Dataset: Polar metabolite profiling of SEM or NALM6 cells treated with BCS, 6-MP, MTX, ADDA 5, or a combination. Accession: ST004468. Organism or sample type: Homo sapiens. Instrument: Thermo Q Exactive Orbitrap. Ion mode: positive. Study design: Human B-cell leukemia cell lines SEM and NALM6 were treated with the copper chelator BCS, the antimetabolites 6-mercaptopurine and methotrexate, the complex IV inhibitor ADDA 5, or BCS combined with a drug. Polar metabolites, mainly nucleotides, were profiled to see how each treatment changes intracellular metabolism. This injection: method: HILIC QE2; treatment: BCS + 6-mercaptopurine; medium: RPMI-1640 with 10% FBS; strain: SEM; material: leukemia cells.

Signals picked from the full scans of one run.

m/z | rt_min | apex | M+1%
98.984 | 8.83 | 2.1e5 | -
173.201 | 8.83 | 1.7e5 | -
335.037 | 8.83 | 1.5e5 | -
211.019 | 8.83 | 1.5e5 | -
251.124 | 8.86 | 1.8e6 | 12
390.060 | 8.86 | 8.5e5 | 18
164.085 | 8.86 | 5.6e5 | -
363.070 | 8.86 | 3.2e5 | -
284.076 | 8.86 | 2.3e5 | -
414.060 | 8.86 | 2.1e5 | -
355.023 | 8.86 | 2.0e5 | -
190.050 | 8.86 | 1.6e5 | -
129.066 | 8.88 | 7.7e5 | -
309.129 | 8.88 | 4.3e5 | -
315.069 | 8.88 | 4.0e5 | -
405.209 | 8.88 | 3.5e5 | -
395.015 | 8.88 | 3.5e5 | -
666.131 | 8.88 | 3.0e5 | -
189.037 | 8.88 | 1.4e5 | -
408.113 | 8.91 | 8.9e5 | 20
213.048 | 8.91 | 4.3e5 | -
297.057 | 8.91 | 3.0e5 | -
307.113 | 8.91 | 3.0e5 | -
282.082 | 8.91 | 2.0e5 | -
247.092 | 8.93 | 1.5e6 | 10
293.086 | 8.93 | 9.1e5 | -
322.113 | 8.93 | 3.9e5 | -
189.196 | 8.93 | 1.9e5 | -
345.077 | 8.93 | 1.8e5 | -
358.073 | 8.93 | 1.6e5 | -
223.092 | 8.96 | 7.1e5 | -
380.082 | 8.96 | 6.3e5 | -
334.124 | 8.96 | 5.8e5 | -
379.098 | 8.96 | 3.8e5 | -
323.108 | 8.96 | 3.5e5 | -
331.113 | 8.96 | 2.8e5 | -
343.076 | 8.96 | 2.7e5 | -
406.097 | 8.96 | 2.4e5 | -
285.105 | 8.96 | 2.1e5 | -
281.097 | 8.96 | 1.8e5 | -
445.108 | 8.96 | 1.7e5 | -
389.020 | 8.96 | 1.5e5 | -
419.081 | 8.98 | 6.6e5 | -
290.087 | 8.98 | 4.5e5 | -
207.098 | 8.98 | 4.0e5 | -
119.045 | 8.98 | 3.3e5 | -
379.086 | 8.98 | 2.9e5 | -
582.989 | 8.98 | 2.9e5 | -
383.012 | 8.98 | 2.4e5 | -
401.080 | 8.98 | 1.6e5 | -
391.098 | 9.01 | 1.0e6 | 15
248.035 | 9.01 | 4.0e5 | -
353.118 | 9.01 | 2.5e5 | -
351.103 | 9.01 | 2.5e5 | -
267.118 | 9.01 | 2.2e5 | -
415.098 | 9.01 | 1.7e5 | -
279.090 | 9.01 | 1.7e5 | -
265.111 | 9.03 | 5.9e5 | -
72.081 | 9.03 | 3.3e5 | -
194.052 | 9.03 | 2.3e5 | -
73.789 | 9.03 | 2.0e5 | -
352.123 | 9.03 | 2.0e5 | -
164.067 | 9.03 | 1.5e5 | -
122.071 | 9.05 | 2.5e5 | -
243.097 | 9.08 | 7.6e5 | -
181.097 | 9.08 | 7.3e5 | -
420.331 | 9.08 | 4.4e5 | -
123.040 | 9.08 | 3.1e5 | -
332.562 | 9.08 | 1.9e5 | -
389.065 | 9.08 | 1.5e5 | -
136.062 | 9.10 | 6.7e5 | -
686.097 | 9.10 | 3.4e5 | -
211.108 | 9.10 | 3.0e5 | -
200.184 | 9.10 | 1.7e5 | -
412.098 | 9.10 | 1.5e5 | -
437.092 | 9.13 | 8.3e5 | 20
123.055 | 9.13 | 8.3e5 | -
73.790 | 9.13 | 4.9e5 | -
374.130 | 9.13 | 3.5e5 | -
428.036 | 9.13 | 2.6e5 | -
542.069 | 9.13 | 2.3e5 | -
848.131 | 9.13 | 2.2e5 | -
460.203 | 9.13 | 2.2e5 | -
172.133 | 9.13 | 1.5e5 | -
236.076 | 9.15 | 7.3e5 | -
192.087 | 9.15 | 5.8e5 | -
110.027 | 9.15 | 5.5e5 | -
169.058 | 9.15 | 5.3e5 | -
626.978 | 9.15 | 3.0e5 | -
183.040 | 9.18 | 8.8e5 | -
148.004 | 9.18 | 4.2e5 | -
130.011 | 9.18 | 4.2e5 | -
167.048 | 9.18 | 3.1e5 | -
486.071 | 9.18 | 2.8e5 | -
950.820 | 9.18 | 2.7e5 | -
201.051 | 9.20 | 1.5e6 | 13
251.036 | 9.20 | 3.8e5 | -
153.030 | 9.20 | 3.4e5 | -
108.011 | 9.20 | 3.1e5 | -
329.005 | 9.20 | 1.7e5 | -
